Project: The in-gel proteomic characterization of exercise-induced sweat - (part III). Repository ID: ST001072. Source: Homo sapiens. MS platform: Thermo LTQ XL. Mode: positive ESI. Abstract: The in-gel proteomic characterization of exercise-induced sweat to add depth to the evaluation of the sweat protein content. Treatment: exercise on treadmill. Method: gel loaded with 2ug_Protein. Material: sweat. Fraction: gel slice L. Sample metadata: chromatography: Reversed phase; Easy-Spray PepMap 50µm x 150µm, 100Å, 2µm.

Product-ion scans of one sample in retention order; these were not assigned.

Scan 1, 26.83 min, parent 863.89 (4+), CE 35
794.75 100
883.79 19
936.46 14
1059.27 13
960.09 11
513.44 10
888.42 8
907.46 7
950.79 7
927.20 6
790.32 6
983.83 5
974.48 4
805.50 4
898.09 4
1068.64 4
793.66 3
981.13 3

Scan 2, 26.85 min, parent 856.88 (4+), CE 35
787.72 100
927.13 20
874.52 18
950.79 18
898.10 14
1049.90 14
513.42 11
879.10 8
1054.82 7
805.43 7
787.08 6
783.21 6
974.71 6
971.78 5
1133.83 3
647.42 3
974.09 3
576.29 2

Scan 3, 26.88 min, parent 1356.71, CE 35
1338.86 100
929.61 75
1339.88 63
858.55 57
1312.85 46
1028.68 42
1079.67 39
1192.69 35
1127.72 31
1062.59 30
934.47 26
916.51 25
1210.65 23
700.48 23
1294.84 18
1175.69 18
1320.70 18
801.56 17

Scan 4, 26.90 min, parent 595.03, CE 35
418.05 100
265.99 64
475.07 42
352.09 38
578.16 33
577.21 18
231.97 16
472.08 16
386.18 13
264.97 11
488.21 8
576.23 8
559.09 5
443.17 4
585.30 4
200.01 4
384.04 3
385.17 3

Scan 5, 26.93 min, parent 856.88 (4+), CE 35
787.88 100
927.23 23
874.57 19
950.95 16
1049.99 14
787.25 14
898.24 13
513.45 11
974.65 10
879.27 9
1054.88 7
805.43 7
783.36 6
647.42 4
972.12 3
1133.85 3
737.17 2
1169.56 2

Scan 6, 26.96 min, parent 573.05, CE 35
210.02 100
555.98 54
554.90 28
459.08 7
421.01 6
404.16 5
178.08 5
554.01 4
537.31 3
475.08 3
538.22 3
553.21 3
403.24 2
536.26 2
386.20 2

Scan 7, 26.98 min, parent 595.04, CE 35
418.03 100
265.98 58
475.08 47
352.05 44
578.18 35
577.31 26
386.13 15
232.07 15
472.17 14
264.92 12
576.33 12
488.15 7
443.18 5
384.15 5
559.09 5
575.15 5
585.44 4
561.28 4

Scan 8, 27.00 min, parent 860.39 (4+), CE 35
791.25 100
879.26 16
931.78 16
1054.65 15
513.39 13
883.81 9
902.70 9
790.60 9
927.05 8
950.77 7
841.60 7
805.45 6
955.72 6
1061.82 6
955.11 6
979.25 6
898.16 5
786.91 4

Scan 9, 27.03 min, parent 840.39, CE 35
805.43 100
823.41 84
822.50 78
692.38 53
564.25 44
709.32 36
493.18 35
821.80 31
406.30 30
595.32 30
674.48 27
547.22 25
577.36 25
691.32 24
734.22 24
546.26 21
795.36 19
601.21 18

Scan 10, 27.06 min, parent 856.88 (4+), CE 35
787.86 100
927.23 18
874.67 15
950.93 15
1049.98 13
898.25 12
513.36 10
974.66 8
783.37 6
879.11 5
805.41 5
1055.32 3
647.36 3
971.91 3
1054.55 3
1133.93 2

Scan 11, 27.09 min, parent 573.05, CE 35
209.97 100
556.06 55
555.15 27
554.27 11
404.14 6
421.10 6
178.03 5
459.22 5
538.05 4
537.10 3
403.01 3
553.03 3
527.06 3
193.08 2
255.01 2
475.12 2

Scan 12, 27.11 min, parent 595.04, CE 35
418.07 100
266.05 66
475.16 41
352.12 39
578.13 35
577.20 25
232.01 16
265.15 14
472.11 12
576.29 12
386.26 12
488.07 7
385.61 7
585.46 6
384.06 5
419.15 5
443.03 5
484.44 4

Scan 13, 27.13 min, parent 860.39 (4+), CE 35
791.27 100
879.12 17
1054.45 16
931.81 14
513.38 13
955.44 12
883.78 10
902.92 9
790.54 9
927.10 7
950.75 7
841.61 6
786.84 6
805.42 6
979.48 5
976.50 4
792.14 4
842.55 4

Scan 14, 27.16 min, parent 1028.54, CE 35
1010.68 100
847.52 68
864.51 62
1011.72 62
734.54 51
858.51 51
751.44 49
865.45 45
1010.04 42
752.41 35
513.40 32
882.41 32
769.31 31
586.35 28
993.44 27
561.25 27
733.69 25
707.34 25

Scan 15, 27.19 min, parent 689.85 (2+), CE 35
672.12 100
1232.68 58
667.96 52
501.50 52
671.12 48
1149.76 36
951.53 35
1119.53 33
673.24 31
880.60 30
1050.63 30
681.10 28
1001.61 23
575.25 17
659.19 17
513.27 16
1233.77 15
479.17 14

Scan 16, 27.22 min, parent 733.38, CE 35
377.28 100
716.55 69
262.09 50
244.20 49
490.22 35
635.06 32
715.81 29
245.22 28
359.15 23
357.29 22
714.87 19
462.14 16
698.38 13
610.70 13
472.31 12
226.20 12
342.31 10
360.29 8

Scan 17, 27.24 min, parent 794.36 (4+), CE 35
883.89 100
513.39 60
888.52 53
874.51 38
1068.91 23
974.57 22
775.92 21
983.76 19
907.73 17
936.48 16
514.42 16
1054.85 15
776.88 14
882.83 13
960.29 12
927.25 9
878.05 8
898.03 8

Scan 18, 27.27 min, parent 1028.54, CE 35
1010.63 100
858.54 66
734.48 65
847.58 61
751.37 55
865.46 53
864.43 52
1011.62 48
752.44 38
769.38 30
748.42 28
724.55 26
993.61 25
882.55 24
513.48 24
561.39 23
635.32 22
992.63 22

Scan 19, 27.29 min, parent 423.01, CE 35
265.00 100
180.99 20
405.05 14
413.46 14
404.12 12
148.08 6
210.02 5
200.04 4
406.04 4
232.00 4
211.11 4
364.18 3
147.11 3
249.12 3
181.98 2
212.02 2
234.11 2
323.13 2

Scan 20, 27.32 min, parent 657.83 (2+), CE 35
1002.64 100
758.58 90
602.41 67
639.34 59
416.40 52
1101.76 49
1083.73 40
887.67 39
557.37 38
640.33 35
232.15 32
345.29 24
970.45 23
540.33 22
648.95 20
638.60 20
713.47 19
428.15 18

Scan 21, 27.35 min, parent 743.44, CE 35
725.62 100
699.57 49
255.16 30
320.25 22
725.01 21
436.18 21
726.48 19
272.33 16
337.16 16
472.48 11
454.35 10
698.96 10
713.63 9
681.46 8
385.36 7
708.66 6
664.56 6
355.13 6

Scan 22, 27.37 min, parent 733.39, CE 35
377.22 100
716.48 71
262.10 56
244.14 51
490.19 37
359.23 34
245.12 31
635.24 26
715.58 26
714.81 25
357.31 23
462.10 15
226.25 15
342.18 13
698.31 11
472.35 11
360.29 11
610.67 9

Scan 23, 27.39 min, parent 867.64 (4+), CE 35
798.31 100
1064.00 11
888.53 11
931.89 10
513.42 9
941.25 8
893.11 7
979.24 6
964.94 6
955.34 6
793.87 6
902.75 6
988.62 4
936.55 3
912.07 3
805.54 3
787.45 3
956.10 3

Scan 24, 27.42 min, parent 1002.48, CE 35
887.60 100
758.52 45
869.51 24
985.61 23
984.65 23
416.38 13
983.81 13
873.59 6
564.25 4
855.37 4
727.57 4
514.46 4
659.55 4
513.50 4
642.47 4
525.21 3
942.08 2
728.60 2

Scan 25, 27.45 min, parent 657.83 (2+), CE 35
1002.60 100
639.32 93
758.49 81
416.29 67
640.22 64
1083.49 56
1101.75 55
648.72 52
602.60 49
557.28 40
887.59 35
540.17 25
621.15 25
232.23 24
638.28 24
970.46 23
345.28 21
713.48 18

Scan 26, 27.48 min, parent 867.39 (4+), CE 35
798.25 100
888.41 14
1063.90 11
513.39 10
941.19 8
936.48 7
797.61 6
893.06 6
931.79 6
793.77 6
955.36 5
964.89 5
960.26 5
902.87 4
907.53 4
849.20 4
983.92 4
988.53 4

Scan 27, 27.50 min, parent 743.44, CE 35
725.66 100
699.65 54
724.99 30
726.53 28
255.27 24
436.25 19
320.22 18
272.21 18
454.28 15
337.27 13
472.36 11
713.64 11
385.39 8
664.52 7
681.66 6
628.97 6
254.12 6
355.36 5

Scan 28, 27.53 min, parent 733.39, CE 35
377.23 100
716.53 62
262.08 54
244.21 45
245.24 25
490.23 25
715.78 24
634.99 24
714.97 23
359.17 19
357.24 18
342.13 11
472.40 11
226.14 11
610.68 10
473.40 9
462.43 8
360.21 8

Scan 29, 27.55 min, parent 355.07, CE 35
267.05 100
285.09 15
337.01 10
339.20 5
284.46 4
338.06 3
336.17 3

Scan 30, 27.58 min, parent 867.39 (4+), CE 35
798.33 100
888.74 15
1064.04 14
513.40 10
941.44 9
793.90 7
912.30 6
988.62 6
893.06 5
888.02 5
940.76 5
965.18 5
931.65 5
960.21 5
955.43 5
979.58 4
797.57 4
936.43 4

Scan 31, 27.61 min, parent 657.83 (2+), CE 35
639.31 100
1002.74 91
602.45 74
758.68 67
640.23 65
416.32 59
1101.68 59
1083.58 51
887.72 48
621.23 40
557.29 37
649.19 33
232.18 32
345.27 29
638.55 27
540.29 27
545.43 25
642.67 23

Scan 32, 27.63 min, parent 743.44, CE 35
725.62 100
699.42 47
724.94 25
726.55 24
255.22 24
320.21 20
337.05 15
436.36 15
272.17 13
454.34 12
713.54 11
472.44 10
664.57 9
681.36 8
385.40 7
707.03 7
707.86 6
355.18 6

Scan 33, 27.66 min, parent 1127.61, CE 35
1109.72 100
929.68 57
1110.69 41
850.57 36
858.58 36
833.39 35
851.53 32
946.55 30
963.49 30
507.20 25
586.46 25
670.36 25
981.68 24
864.44 22
847.37 22
964.66 21
752.35 21
806.55 18

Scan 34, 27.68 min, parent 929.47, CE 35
765.44 100
911.63 98
748.49 87
635.33 84
652.36 72
766.55 48
783.37 46
653.40 46
912.51 42
625.35 39
910.85 38
423.41 37
670.44 37
738.53 32
874.53 31
507.20 29
586.50 29
895.65 27

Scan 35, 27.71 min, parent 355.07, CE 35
267.03 100
284.98 16
337.15 7
336.43 4
339.14 4
338.34 3
269.10 2
284.37 2

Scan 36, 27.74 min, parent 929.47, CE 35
911.52 100
748.47 88
766.49 69
765.46 69
652.30 64
635.49 63
670.33 43
653.39 43
783.42 41
912.51 37
910.62 34
423.28 34
634.88 34
738.41 33
625.52 32
507.16 29
721.45 29
575.32 26

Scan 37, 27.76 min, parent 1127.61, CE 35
1109.66 100
929.65 42
1110.68 33
833.34 32
851.57 32
963.59 28
850.44 27
858.65 26
981.44 25
847.49 23
964.64 19
1091.36 17
864.99 17
687.28 16
751.54 16
586.40 16
823.52 16
1108.60 15

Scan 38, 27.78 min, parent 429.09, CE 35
341.08 100
410.26 23
411.19 18
329.06 11
358.72 10
400.24 9
419.79 9
318.93 6
357.76 5
230.09 4
368.25 3
412.32 3
409.20 3
385.23 3
392.41 3
338.06 2
393.22 2
420.47 2

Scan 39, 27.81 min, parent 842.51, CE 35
824.45 100
513.38 47
798.51 39
825.40 33
806.45 24
436.10 24
823.60 21
772.34 19
821.66 15
553.47 14
535.29 11
805.56 10
693.32 10
777.71 10
822.86 9
789.47 8
656.63 7
812.41 7

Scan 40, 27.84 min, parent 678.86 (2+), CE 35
858.56 100
929.59 97
1028.64 87
1127.69 69
661.36 44
329.13 32
499.36 29
230.07 24
660.19 22
428.29 15
669.16 14
801.64 14
481.36 14
840.60 13
1010.68 13
911.56 13
1210.74 12
433.22 10

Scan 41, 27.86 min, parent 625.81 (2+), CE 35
735.44 100
834.55 30
516.20 27
963.63 20
531.33 20
678.66 13
918.48 13
819.43 13
333.20 12
1033.41 12
432.41 12
498.31 11
417.22 9
399.11 8
607.19 8
608.09 8
720.34 8
555.35 7

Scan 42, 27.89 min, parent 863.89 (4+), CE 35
794.77 100
883.80 16
936.50 14
1059.25 12
960.13 12
513.42 10
927.10 9
907.52 9
888.38 7
793.96 7
790.32 7
983.89 5
950.81 5
898.29 5
805.52 5
981.02 3
845.99 3
974.75 3

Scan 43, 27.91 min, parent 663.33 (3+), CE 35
845.79 100
788.21 53
581.10 36
645.26 35
843.09 31
547.23 30
732.53 29
702.97 27
606.75 26
646.30 24
626.00 21
304.29 21
752.48 20
638.62 16
651.56 16
643.17 15
644.54 14
584.48 13

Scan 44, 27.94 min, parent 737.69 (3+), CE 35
660.44 100
720.20 95
719.45 52
802.57 42
776.52 37
968.79 36
705.51 30
1012.79 30
726.45 28
529.38 28
587.17 27
506.84 26
722.99 25
1033.02 25
758.66 25
721.25 25
718.73 23
639.96 23

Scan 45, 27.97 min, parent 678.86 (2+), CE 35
858.49 100
929.59 93
1028.62 76
1127.75 70
661.28 38
329.18 29
499.27 25
660.13 24
230.05 20
428.24 18
1210.57 17
481.29 14
801.63 13
911.66 12
400.11 11
840.56 10
1109.69 10
700.58 10

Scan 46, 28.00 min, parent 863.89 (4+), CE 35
794.82 100
883.94 15
1059.39 12
936.62 11
960.23 10
513.41 9
790.43 7
888.51 6
927.11 6
984.00 6
974.54 6
907.34 6
898.19 4
1068.81 4
951.15 3
787.70 3
981.15 3
805.47 3

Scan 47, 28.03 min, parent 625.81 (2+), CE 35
735.48 100
607.21 37
608.17 29
516.30 28
834.54 28
963.61 19
678.60 17
511.02 16
531.55 16
432.27 15
417.24 14
604.99 13
819.39 12
1033.52 12
498.21 11
918.46 11
488.33 10
606.57 10

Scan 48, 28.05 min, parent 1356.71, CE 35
1338.82 100
929.63 79
1339.83 59
1312.94 57
858.49 50
1079.49 42
1062.54 37
1028.54 36
1192.58 30
1210.55 26
1175.66 26
1127.69 26
1337.81 20
916.43 20
864.52 20
1080.55 20
899.73 16
801.62 16

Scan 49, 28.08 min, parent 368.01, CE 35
350.12 100
266.04 95
265.01 70
349.29 42
351.04 22
234.02 18
327.01 17
358.62 17
232.06 13
355.19 12
308.05 12
331.95 9
324.02 8
339.06 8
322.09 8
340.33 7
200.12 7
348.52 7

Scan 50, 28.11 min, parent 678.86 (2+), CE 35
929.71 100
858.59 98
1028.76 78
1127.76 63
329.11 30
660.17 27
661.30 26
230.09 22
499.32 21
428.21 21
1210.81 17
801.48 15
911.58 14
481.39 12
1010.74 11
1097.49 8
700.30 8
464.29 8

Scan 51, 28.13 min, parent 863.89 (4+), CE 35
794.80 100
883.74 20
936.46 16
1059.39 13
513.41 12
794.15 11
927.12 10
907.49 10
950.85 8
960.10 8
790.26 7
983.76 7
888.47 6
974.60 6
846.46 5
1068.72 5
805.50 4
898.21 4

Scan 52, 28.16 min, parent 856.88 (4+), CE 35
787.75 100
927.15 21
874.38 15
950.82 15
1049.72 14
513.46 9
787.15 9
898.41 7
974.47 6
879.22 6
1054.87 6
897.77 6
805.50 5
783.30 5
647.29 4
838.31 3
1050.40 3
734.36 3

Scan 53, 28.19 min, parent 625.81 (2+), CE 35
735.61 100
607.17 61
608.17 38
834.68 30
516.28 30
390.00 28
511.17 23
589.13 19
333.32 19
578.79 19
531.52 18
710.56 16
432.43 15
918.48 15
790.31 13
963.64 13
819.46 13
544.07 12

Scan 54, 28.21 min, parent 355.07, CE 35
266.97 100
284.95 17
337.13 7
339.04 3
336.36 3
338.11 2

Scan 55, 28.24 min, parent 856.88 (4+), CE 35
787.70 100
927.10 24
874.46 21
950.90 16
1049.91 16
898.18 12
513.41 10
974.49 9
879.10 9
787.07 8
783.22 7
805.32 7
1054.74 6
838.35 5
971.73 4
788.77 4
1133.92 3
647.38 3

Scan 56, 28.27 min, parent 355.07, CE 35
267.04 100
284.86 18
337.07 8
339.15 3
338.06 3

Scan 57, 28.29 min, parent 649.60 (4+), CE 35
790.52 100
631.36 23
632.35 11
593.16 7
784.64 5
640.15 4
1072.42 4
614.29 3
613.06 3
629.13 3
627.04 2
618.24 2
535.23 2
737.48 2
634.71 2
615.16 2
630.45 2
628.35 2

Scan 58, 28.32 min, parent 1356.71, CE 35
1338.75 100
1339.84 69
1312.75 61
929.70 51
858.62 40
1028.75 39
1192.56 29
1127.63 27
1210.73 25
934.60 23
1175.55 22
700.30 21
1061.60 18
1295.92 18
736.37 18
841.42 17
1320.79 17
1079.57 16

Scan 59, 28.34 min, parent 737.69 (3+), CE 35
660.44 100
719.58 90
720.28 81
721.22 57
776.45 34
705.63 32
725.97 32
758.70 32
1012.66 30
718.73 29
722.83 27
715.53 27
802.53 27
1033.46 26
507.00 25
706.69 23
1199.72 23
767.47 22

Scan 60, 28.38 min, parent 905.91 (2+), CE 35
888.06 100
631.36 76
887.46 65
793.53 63
1144.57 38
1162.55 38
1000.59 34
775.41 26
1018.48 23
888.75 22
706.47 19
688.48 10
886.58 10
792.74 10
835.71 8
879.63 8
836.55 8
869.22 8
